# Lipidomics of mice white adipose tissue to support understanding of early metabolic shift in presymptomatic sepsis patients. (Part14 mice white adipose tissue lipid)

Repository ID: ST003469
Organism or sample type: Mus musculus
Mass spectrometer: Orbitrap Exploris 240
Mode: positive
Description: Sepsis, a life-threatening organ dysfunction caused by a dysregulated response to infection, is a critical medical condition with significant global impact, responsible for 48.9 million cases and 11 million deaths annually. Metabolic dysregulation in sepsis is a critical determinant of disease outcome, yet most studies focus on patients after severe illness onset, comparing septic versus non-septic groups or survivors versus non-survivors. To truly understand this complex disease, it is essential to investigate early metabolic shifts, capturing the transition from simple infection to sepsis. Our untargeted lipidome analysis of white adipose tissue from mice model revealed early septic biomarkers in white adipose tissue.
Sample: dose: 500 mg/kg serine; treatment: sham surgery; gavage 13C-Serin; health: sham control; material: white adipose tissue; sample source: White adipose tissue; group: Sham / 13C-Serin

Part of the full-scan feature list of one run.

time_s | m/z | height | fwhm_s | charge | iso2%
875 | 906.259 | 4.5e6 | 4 | - | -
875 | 907.260 | 4.4e6 | 4 | 1 | 46
875 | 690.603 | 2.8e6 | 5 | 1 | -
875 | 545.493 | 1.1e6 | 4 | 1 | -
875 | 962.322 | 1.0e6 | 3 | 1 | 76
875 | 1358.312 | 8.6e5 | 26 | - | -
875 | 638.572 | 6.3e6 | 5 | 1 | -
875 | 643.528 | 3.5e6 | 5 | 1 | -
875 | 381.300 | 1.3e6 | 4 | 1 | -
875 | 659.502 | 1.2e6 | 5 | 1 | -
875 | 960.742 | 1.2e6 | 5 | 1 | 33
875 | 822.660 | 1.0e6 | 4 | 1 | -
876 | 784.645 | 5.1e6 | 7 | 1 | -
876 | 709.574 | 3.4e6 | 6 | 1 | 13
876 | 650.644 | 2.1e6 | 3 | 1 | -
876 | 760.680 | 1.9e6 | 8 | - | -
876 | 840.707 | 1.7e6 | 7 | 1 | -
876 | 746.666 | 1.2e6 | 8 | 1 | -
876 | 732.650 | 1.1e6 | 9 | 1 | -
876 | 725.547 | 9.3e5 | 5 | 1 | -
876 | 836.688 | 7.7e5 | 3 | - | -
877 | 1230.405 | 2.1e6 | 5 | 1 | 94
877 | 1216.401 | 2.0e6 | 4 | 1 | 91
877 | 682.598 | 2.0e6 | 4 | 1 | -
877 | 890.319 | 1.9e6 | 4 | - | -
877 | 891.320 | 1.8e6 | 4 | 1 | 46
877 | 789.603 | 1.7e6 | 7 | 1 | -
877 | 1210.296 | 1.4e6 | 7 | 1 | 42
877 | 1229.400 | 1.4e6 | 5 | - | -
877 | 973.742 | 9.1e5 | 4 | 1 | -
877 | 858.754 | 3.0e6 | 4 | 1 | -
877 | 783.646 | 2.2e6 | 6 | - | -
877 | 807.647 | 1.7e6 | 4 | - | -
877 | 624.629 | 9.5e5 | 4 | 1 | -
877 | 1356.321 | 8.6e5 | 8 | 1 | -
878 | 680.655 | 3.0e6 | 4 | 1 | 9
878 | 834.753 | 2.1e6 | 8 | 1 | -
878 | 806.723 | 1.1e6 | 5 | 1 | -
878 | 745.574 | 9.8e5 | 8 | 1 | -
878 | 820.739 | 9.6e5 | 3 | 1 | -
